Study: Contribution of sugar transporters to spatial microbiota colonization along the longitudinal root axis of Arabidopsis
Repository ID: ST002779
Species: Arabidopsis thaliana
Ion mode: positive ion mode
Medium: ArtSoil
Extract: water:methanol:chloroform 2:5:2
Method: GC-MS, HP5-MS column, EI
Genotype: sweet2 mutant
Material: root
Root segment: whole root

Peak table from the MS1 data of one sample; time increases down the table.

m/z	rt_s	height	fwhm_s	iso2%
105.0	1399	7.2e3	3	-
342.3	1399	7.1e3	2	-
109.1	1399	7.0e3	2	-
161.1	1399	7.0e3	2	-
71.1	1399	5.6e3	3	-
91.0	1399	5.2e3	3	-
83.1	1399	4.8e3	3	-
213.1	1399	4.5e3	2	-
203.1	1399	4.4e3	2	-
67.1	1399	3.8e3	3	-
157.1	1399	3.7e3	3	-
457.4	1399	3.4e3	2	20
215.1	1399	3.2e3	2	-
175.1	1399	3.1e3	2	-
155.0	1399	2.9e3	3	-
233.1	1399	2.9e3	3	-
137.0	1399	2.8e3	3	-
315.2	1399	2.6e3	3	-
132.0	1399	2.4e3	3	-
201.1	1399	2.2e3	3	-
472.5	1400	1.1e4	2	11
95.1	1400	1.0e4	2	-
145.1	1400	8.5e3	2	-
81.1	1400	8.2e3	3	-
159.1	1400	7.5e3	2	-
131.0	1400	7.4e3	3	-
93.1	1400	5.9e3	3	-
261.2	1400	5.5e3	2	-
143.0	1400	5.5e3	2	-
123.1	1400	4.1e3	2	-
111.1	1400	3.8e3	3	-
85.1	1400	3.5e3	3	-
173.1	1400	3.5e3	2	-
189.1	1400	3.4e3	3	-
199.1	1400	2.5e3	2	-
247.1	1400	2.4e3	2	-
158.0	1400	2.3e3	3	-
151.0	1400	2.3e3	4	-
229.1	1400	2.3e3	3	-
273.2	1400	2.2e3	2	-
162.0	1400	2.2e3	2	-
163.1	1400	5.8e3	3	-
257.1	1400	6.0e3	2	-
125.1	1400	3.0e3	3	-
259.1	1400	2.7e3	3	-
232.1	1400	4.6e3	3	-
169.0	1400	2.5e3	4	-
258.1	1400	4.3e3	2	-
361.1	1400	3.3e3	7	-
243.1	1400	2.6e3	3	-
221.1	1403	6.2e3	3	-
295.0	1403	2.7e3	3	-
204.1	1404	6.6e3	9	-
211.1	1411	4.0e3	2	-
239.1	1411	4.0e3	3	-
155.1	1411	3.7e3	2	-
106.0	1411	2.5e3	3	-
92.0	1411	2.3e3	2	-
133.0	1411	1.8e4	3	-
81.1	1411	1.6e4	2	-
95.1	1411	1.1e4	2	-
107.1	1411	9.8e3	2	-
91.0	1411	8.2e3	3	-
139.1	1411	7.8e3	2	25
121.1	1411	7.6e3	2	-
109.1	1411	7.2e3	2	-
173.1	1411	6.3e3	2	-
354.3	1411	5.7e3	2	-
117.0	1411	4.7e3	5	-
243.1	1411	4.3e3	2	-
171.1	1411	4.1e3	2	-
352.3	1411	3.9e3	2	-
158.1	1411	3.7e3	2	-
134.1	1411	3.7e3	3	-
353.3	1411	2.7e3	2	-
108.0	1411	2.5e3	3	-
94.1	1411	2.4e3	2	-
69.1	1411	1.7e4	3	-
159.1	1411	1.5e4	2	-
145.1	1411	1.3e4	2	-
119.1	1411	1.3e4	2	-
355.3	1411	1.1e4	2	17
97.1	1411	1.0e4	3	-
105.0	1411	9.9e3	2	-
131.0	1411	9.5e3	3	-
351.3	1411	9.3e3	2	-
379.3	1411	8.7e3	2	8
93.1	1411	8.2e3	2	-
161.1	1411	7.9e3	2	-
143.1	1411	7.0e3	2	-
67.1	1411	6.7e3	2	-
343.2	1411	6.3e3	2	-
123.1	1411	5.4e3	2	-
71.1	1411	5.2e3	3	-
199.1	1411	4.8e3	2	-
120.1	1411	4.7e3	2	-
372.2	1411	4.4e3	2	17
189.1	1411	4.1e3	2	-
228.1	1411	4.0e3	2	-
160.1	1411	3.9e3	2	-
